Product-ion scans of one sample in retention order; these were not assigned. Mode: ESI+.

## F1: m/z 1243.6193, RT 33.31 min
622.4093:100
621.3887:62
623.5118:51
1212.1455:7
1061.7843:6
1240.7615:4
1157.6508:4
1187.2656:4
565.6252:4
566.4725:4
357.2936:3
510.6657:3
335.1688:3
509.3280:3
1221.0149:3
1024.3391:3
437.0298:2

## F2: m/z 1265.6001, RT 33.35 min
644.3500:100
645.3147:62
643.3298:61

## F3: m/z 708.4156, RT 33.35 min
184.0732:100
621.3076:22
509.1782:20
185.0770:13
332.0060:5
453.1148:5
686.1539:5
226.9268:5
358.6987:5
92.1048:5
582.6740:5
612.1880:5
245.1872:5
140.9524:4
605.8773:4
211.7905:4
549.8278:4
96.0267:4

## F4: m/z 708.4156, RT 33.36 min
698.8721:100
563.8743:75
250.2719:52
686.0469:48
584.8541:46
312.0814:42
483.4549:40
676.9570:39
690.7004:26
405.1828:23
474.2756:22
432.3264:19
573.7004:14

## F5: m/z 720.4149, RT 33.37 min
621.3971:100
660.4324:91
514.9921:83
677.1731:71
577.4956:68
239.2466:66
594.5149:59
307.1628:58
184.0039:56
375.4135:53
553.5173:47
712.1932:46
585.6572:28
696.0450:28
702.0984:24
623.8337:20
369.3651:20
703.2677:20
514.2219:19
231.0159:17
370.4354:14
587.9431:7

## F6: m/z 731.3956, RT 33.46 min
184.1358:100
714.6368:75
713.7004:55
643.5056:36
715.5220:28
513.3336:24
675.4917:24
626.3384:23
422.1722:18
364.4142:18
309.0486:17
644.3479:17
712.5328:17
722.4906:16
671.5752:15
633.7128:14
701.0590:13
366.2012:12
449.2259:12
668.4691:11
311.1931:10
520.4186:10
685.3481:10
575.5593:10
703.7654:10
665.0294:9
673.1990:9
646.7855:9
699.4613:9
512.4619:8
424.4565:8
674.4194:8
467.8477:8
342.2722:7
632.3171:6
705.1780:6

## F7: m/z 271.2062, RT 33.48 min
215.1645:100
159.0367:33
213.1132:5
165.0122:4
161.0793:3
243.1837:3
187.1241:2

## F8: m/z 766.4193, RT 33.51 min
707.5917:100
668.6034:35
685.3160:29
717.0126:18
710.4152:18
702.7498:17
489.1324:17
593.7577:15
748.5278:13
749.5389:13
536.7181:12
722.3439:12
297.1721:11
479.2009:11
232.1194:11
418.1181:10
694.9332:10
706.1880:10
565.0524:10
711.6160:8
683.2205:8
709.2181:7
619.9460:7
328.3171:7
703.5345:6
622.4409:6
561.5583:5
308.3563:5
501.3609:5
441.3769:5
644.4370:4
408.3184:4
646.4337:4
377.2807:4

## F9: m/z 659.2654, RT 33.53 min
321.3742:100
585.6686:56
377.3574:49
265.2917:39
640.8845:23
641.6986:21
603.2995:16
303.1672:15
651.0500:12
247.2294:12
539.3770:12
349.3509:11
359.4022:11
440.2550:10
233.2269:9
375.3995:9
557.7783:9
629.7766:8
524.9459:8
599.4426:8
572.3288:8
271.2820:8
319.2606:7
602.4733:7
612.9482:7
513.0419:7
135.1064:7
547.3735:6
377.9951:6
165.0773:6
323.3741:6
445.5323:5
603.9829:5
652.1254:5
337.2247:5
176.8231:5

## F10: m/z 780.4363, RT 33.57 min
721.5973:100
762.5032:25
737.8123:23
639.5266:23
597.6500:16
684.3318:15
771.5582:14
685.7784:14
707.4449:13
636.0452:13
720.5132:12
184.0686:12
748.9419:12
682.7020:11
734.5216:11
683.4775:11
672.3376:9
735.5929:9
590.3009:8
442.4042:7
700.6075:7
644.4924:7
643.5212:7
508.4933:7
502.3795:6
399.1702:6
717.4288:6
515.5048:5
722.5022:5
186.0547:5
445.0125:5
504.4845:4
467.5038:4
562.3798:3
739.1438:3
668.5651:2

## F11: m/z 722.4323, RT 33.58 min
184.0516:100
519.2825:34
185.0859:25
660.4067:17
271.0127:17
597.2802:16
599.4598:16
624.5295:14
468.3212:14
327.3323:14
504.1180:13
684.1715:11
373.3120:11
595.0389:10
382.1677:8
351.8694:8
675.7017:8
529.6060:8
495.4495:8
532.3242:8
575.5762:7
471.1038:7
552.2834:7
661.8356:7
662.4547:6
417.8886:6
554.1121:5
602.1158:5
317.2971:4
517.3367:4
159.0607:3

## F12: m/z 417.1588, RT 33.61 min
361.0995:100
279.0782:55
304.9785:26
215.0946:18
223.0159:15
228.9503:14
335.1905:8
147.0388:4
271.2205:4
187.1227:4
165.0590:4
211.0448:3
159.0873:2
193.0628:2

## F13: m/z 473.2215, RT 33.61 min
361.1924:100
417.2548:66
473.2209:38
417.1582:38
361.0936:7
165.0310:6
305.1298:5
147.0202:5
229.0022:3
305.0339:2

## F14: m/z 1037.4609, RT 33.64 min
952.7634:100
993.6949:94
1004.7913:67
733.2683:65
643.5980:62
1019.8977:60
867.5820:56
682.7008:47
676.0927:45
632.4391:44
927.2833:38
992.8387:29
977.4487:29
463.2935:29
613.8586:11
1022.8383:11

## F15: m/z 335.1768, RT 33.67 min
279.1063:100
243.2137:60
271.2688:34
223.0796:24
277.2261:16
205.1793:7
215.1754:6
317.3103:5
213.2178:4
281.1536:3
305.2620:3
291.1292:3
194.9449:3
270.2102:3
283.2280:3
303.2150:2
239.2567:2

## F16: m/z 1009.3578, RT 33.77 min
481.0788:100
465.0475:32
897.2310:19
317.0548:18
480.0838:14
499.0891:12
335.0654:11
479.0800:11
483.0585:4
463.0493:4
464.0526:4
315.0561:3
301.0235:3
316.0606:2
333.0673:2

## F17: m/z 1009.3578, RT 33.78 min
953.3466:100
952.4984:39
897.3021:23
896.3518:7
953.9766:4
951.2880:3

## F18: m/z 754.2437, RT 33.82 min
184.0730:100
671.1712:38
146.9816:20
571.4675:10
613.1156:9
631.1293:8
655.4846:7
549.4844:7
124.9996:4
587.9811:3
486.4538:3
597.0860:3
549.7488:3
610.4078:3
450.3365:2
703.4982:2
431.9568:2
239.9297:2
93.9734:2
117.1248:2

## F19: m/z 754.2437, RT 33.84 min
698.2468:100
695.6018:44
735.6808:17
736.5696:17
727.3735:15
184.0249:12
693.7682:9
655.6202:9
671.2023:8
571.7128:8
718.1901:6
694.6692:6
737.4550:5
443.3900:4
710.5059:4
669.3506:4
591.5527:4
712.6224:3
709.2285:3
362.3565:3
680.6105:3
391.4155:3
696.4144:3
449.3307:3
565.5746:3
613.6898:3
656.6532:3
711.5580:3
361.1688:3
634.4386:3
562.1494:3
475.3228:2
621.5349:2
649.9498:2
648.3524:2
595.4771:2

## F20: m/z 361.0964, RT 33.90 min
305.0614:100
279.1322:22
223.0667:14
343.2247:10
211.0300:6
215.1739:4
241.2690:4
229.1517:3
305.8530:3
300.7812:3
165.0523:2
317.2931:2

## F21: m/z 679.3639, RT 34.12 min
661.4149:100
662.4680:86
594.2769:27
184.0645:17
455.7185:14
618.9359:13
479.4651:9
644.7310:9
619.8757:7
526.4453:6
670.1277:6
669.3737:6
607.3544:6
621.1928:5
652.9601:5
643.2476:5
292.2758:4
573.7631:4
577.4814:4
392.3816:4
566.0513:4
562.4477:4
647.4902:4
636.0343:4
303.2737:4
225.2520:3
520.1605:3
371.0580:3
207.2562:3
605.5354:3
310.1829:3
468.4648:3
623.1216:3
490.5421:3
559.3731:3
309.2582:3

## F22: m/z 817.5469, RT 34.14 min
219.1741:100
184.0730:73
163.1118:22
185.0757:8
431.2155:5
428.3484:5
462.3960:5
126.9050:4
144.1135:4
468.9514:4
386.6619:4
754.8046:4
227.8176:4
553.4663:4
558.3449:4
150.0439:4
126.1026:4
254.1038:4
805.0421:4
268.2777:4
409.8514:4
409.8895:4

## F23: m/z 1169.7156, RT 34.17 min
799.5404:100
1092.2233:83
952.6476:68
1137.9695:64
1139.7070:59
1071.7704:58
1079.4487:53
1088.9320:48
1116.0465:48
771.3356:45
1108.9482:37
1109.9860:32
1110.6200:30
663.5587:20
769.6613:20
451.3666:19
1008.6201:19
358.1896:18
430.3741:15

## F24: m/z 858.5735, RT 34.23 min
184.0036:100
771.6117:45
673.6910:34
841.8060:27
800.4413:20
849.8932:20
840.6342:17
799.6372:15
814.6404:14
503.2862:13
829.6177:12
798.9819:12
815.5402:11
597.5054:11
504.4686:10
773.3286:9
651.9974:9
802.6379:9
598.6613:9
810.4833:9
827.9404:8
695.5775:7
784.5524:7
823.6486:7
822.5090:7
633.0033:7
760.8546:7
820.6002:6
593.9938:6
839.6393:5
637.2659:5
573.4617:5
616.6711:5
794.0632:5
595.4742:5
758.1879:5

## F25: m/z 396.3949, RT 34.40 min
396.3996:100
378.2809:78
379.1860:26
321.3692:20
337.0523:18
361.1508:16
336.2063:14
323.2145:11
310.7771:11
313.9478:10
360.3623:10
228.1211:10
241.1874:10
273.2081:10
281.2560:9
351.9457:9
386.9399:9
223.2068:9
322.1207:8
354.3915:8
183.1117:8
340.2438:8
346.2461:8
127.1623:7
148.0982:7
226.0204:6
307.1125:6
137.1267:6
298.2082:5
255.2626:5
303.3241:4
242.3018:4
350.1137:3
221.0390:3
209.1856:3
339.0643:3

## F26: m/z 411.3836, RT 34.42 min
393.3661:100
127.0184:90
211.1661:88
109.0317:65
369.1801:51
217.0202:26
123.1388:12
367.1583:11
353.1411:8
355.2720:8
329.1875:8
95.0853:7
394.2930:6
185.1718:5
299.0336:5
354.1135:5
379.4469:5
97.0781:5
326.9696:5
311.1988:5
388.7048:5
321.2094:4
243.2350:4
348.9491:4
267.2722:4
215.1138:4
327.9311:4
375.1944:4
369.8761:4
308.2317:4
127.9582:3
325.9263:3
268.0515:3
151.0718:3
193.1501:3
137.0888:3

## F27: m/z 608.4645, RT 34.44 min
547.3935:100
184.0556:58
590.4917:19
591.3975:8
534.4961:3

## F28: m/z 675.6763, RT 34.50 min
657.4414:100
619.2551:93
658.4349:31
617.4547:31
184.0546:29
572.0805:29
587.3872:28
613.4408:23
503.4890:21
616.3589:21
589.3456:21
549.6992:20
506.5970:18
660.2029:17
630.8190:16
504.2722:16
647.1923:16
491.2095:15
271.1122:14
602.4421:14
554.5261:14
569.1852:13
338.0218:13
492.6799:13
578.4629:13
523.3568:13
563.3639:12
501.1244:11
590.2941:11
620.3956:11
615.0759:10
371.2729:10
365.2354:10
260.2495:9
243.2059:8
525.8489:8

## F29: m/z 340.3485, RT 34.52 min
323.2941:100
305.2987:42
322.3487:5
303.2755:3
270.3399:3
284.3380:3
256.2603:3
304.2816:2
241.2523:2
255.2190:2
228.2031:2
242.2957:2

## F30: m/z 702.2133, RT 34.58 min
684.5396:100
683.4528:85
184.0364:73
674.1346:61
692.5979:52
484.3739:46
657.5367:36
685.4727:35
479.3515:31
617.3984:29
659.6074:28
530.3807:27
639.5003:26
646.5563:25
557.0861:22
597.4739:22
656.2974:22
488.4325:21
553.2839:20
660.3037:20
642.5297:19
517.3621:19
641.7155:19
321.1896:17
643.3660:17
555.4484:17
681.4567:16
666.6625:16
528.9139:15
445.3160:15
612.4825:14
693.4177:13
582.3295:13
474.3697:13
306.2804:13
458.3948:13

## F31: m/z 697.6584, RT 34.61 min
599.6189:100
680.4592:53
679.3757:49
637.3700:31
638.5397:24
655.4329:23
641.2842:19
458.6813:17
577.6844:16
437.1598:15
639.5228:14
493.3983:11
453.1729:11
575.3995:11
688.6045:11
612.6058:10
573.5546:9
535.2510:9
552.3751:9
653.0847:8
365.2640:8
455.1955:7
234.9950:7
561.5922:7
479.5210:7
581.4421:7
636.3548:7
184.0273:7
660.3441:7
527.5159:7
295.3099:6
593.0248:6
219.0478:6
515.2711:6
582.5122:6
564.2679:6

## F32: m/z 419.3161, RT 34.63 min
275.0787:100
127.0280:66
293.1286:21
289.1489:20
261.0494:15
85.0751:13
141.1702:10
113.0445:8
307.1467:5
279.1558:4
149.0221:4
273.7744:3

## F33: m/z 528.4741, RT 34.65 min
511.4484:100
510.2555:97
468.1611:48
519.9250:39
443.2697:34
470.3255:27
468.9838:24
444.1982:18
493.4982:12
210.0093:9
327.3192:8
470.9420:8
518.8425:8
267.0812:7
482.4409:7
409.1607:7
411.3551:7
293.1237:7
353.4164:7
398.3655:7
449.2982:6
356.7549:6
472.3373:6
485.2637:6
383.4494:6
483.4620:6
498.3660:6
382.0984:5
514.2522:5
387.4223:5
450.8442:5
500.4535:5
268.0216:5
512.2796:5
435.1830:4
466.0765:4

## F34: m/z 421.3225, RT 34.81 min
155.0103:100
149.0232:97
150.0273:73
321.1389:42
151.0276:27
123.1159:26
403.3590:26
195.0411:26
130.0620:22
151.1565:21
341.7285:20
381.1429:20
403.3165:20
224.1412:20
340.7587:19
96.9358:19
267.3050:17

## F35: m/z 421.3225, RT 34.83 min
403.1815:100
277.1129:38
127.0540:33
363.2616:22
361.3046:22
295.1621:21
291.2898:20
275.2779:18
336.0215:15
309.1028:14
155.0504:13
263.1367:13
261.1538:11
389.2736:11
128.0836:10
359.8130:9
267.2446:9
365.2910:9
274.0781:9
294.2127:9
385.3236:8
287.1554:8
404.3416:8
308.1609:8
219.0203:8
114.1185:8
191.1601:8
261.9781:8
85.0594:8
86.0635:7
377.1857:7
201.1792:7
185.1192:6
376.3819:6
141.1726:6
289.2492:6

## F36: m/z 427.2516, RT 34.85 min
269.1772:100
329.1072:61
261.0440:54
247.0218:49
178.9557:34
287.1964:23
129.0584:15
409.3260:11
410.3428:5
263.0659:5
367.0771:4
194.9907:4
111.0237:4
141.0555:3
411.2755:3
315.3098:3
164.9624:3
268.1889:2
277.0743:2

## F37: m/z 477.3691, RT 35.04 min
460.2747:100
459.3432:72
370.1550:29
417.1507:22
391.8571:16
433.3235:10
414.0365:9
448.3151:9
265.1894:9
420.0714:9
458.4348:7
418.2130:7
405.4514:7
441.3575:6
447.5493:6
461.1237:6
419.3271:6
341.3499:6
415.0490:5
311.2782:5
468.8230:5
413.2239:5
402.1067:5
221.0883:5
193.0130:5
225.1743:5
315.1510:5
378.9807:5
356.1588:5
431.2164:4
212.9981:4
228.1459:4
392.9931:4
215.0875:4
389.9019:3
217.1264:3

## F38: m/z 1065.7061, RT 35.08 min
1047.7142:100
995.5328:57
980.6448:48
1018.8101:47
1007.3867:45
1048.9623:35
1023.0083:33
1016.7546:32
539.2846:30
917.8684:30
882.8799:28
979.6766:27
491.4504:26
985.2799:25
763.3312:22
705.6518:22
442.9566:21
810.3704:20
1027.0483:20
680.4120:18
885.7245:18
561.0156:17
803.6136:15
701.3572:12
903.7793:11
891.1664:8
796.3674:8
581.1844:8
519.7276:8

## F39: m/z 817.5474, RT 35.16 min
184.0731:100
457.2317:23
481.2338:14
185.0756:9
283.0186:9
459.2482:8
687.2079:7
349.1983:6
696.9073:6
534.6167:6
304.3745:6
243.8181:6

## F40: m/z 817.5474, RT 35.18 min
799.5842:100
481.3674:64
457.1988:38
758.6462:30
463.2850:26
459.1168:22
507.3539:18
743.5479:17
479.4521:15
781.6471:12
719.6030:11
744.6825:11
184.0534:10
789.5100:10
730.2881:9
461.7767:9
561.3406:9
359.2799:7
713.7657:7
683.2313:7
483.7245:7
761.3539:7
511.5846:6
735.5610:6
501.4429:6
216.1412:6
427.2717:6
441.3978:6
538.2100:5
264.1727:5
800.4531:5
461.1571:4
697.7368:4
228.2027:4
580.2548:4
273.9995:4

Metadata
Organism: Homo sapiens
MS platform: LTQ Orbitrap Velos
Time: 36 h
Treatment: mock infection
Material: cultured lung cells, lipid extract
Extract: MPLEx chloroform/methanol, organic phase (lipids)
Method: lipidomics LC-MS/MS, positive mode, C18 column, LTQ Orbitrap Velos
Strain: Calu-3
Data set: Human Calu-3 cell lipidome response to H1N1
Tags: omics, lipidomics, H7N9
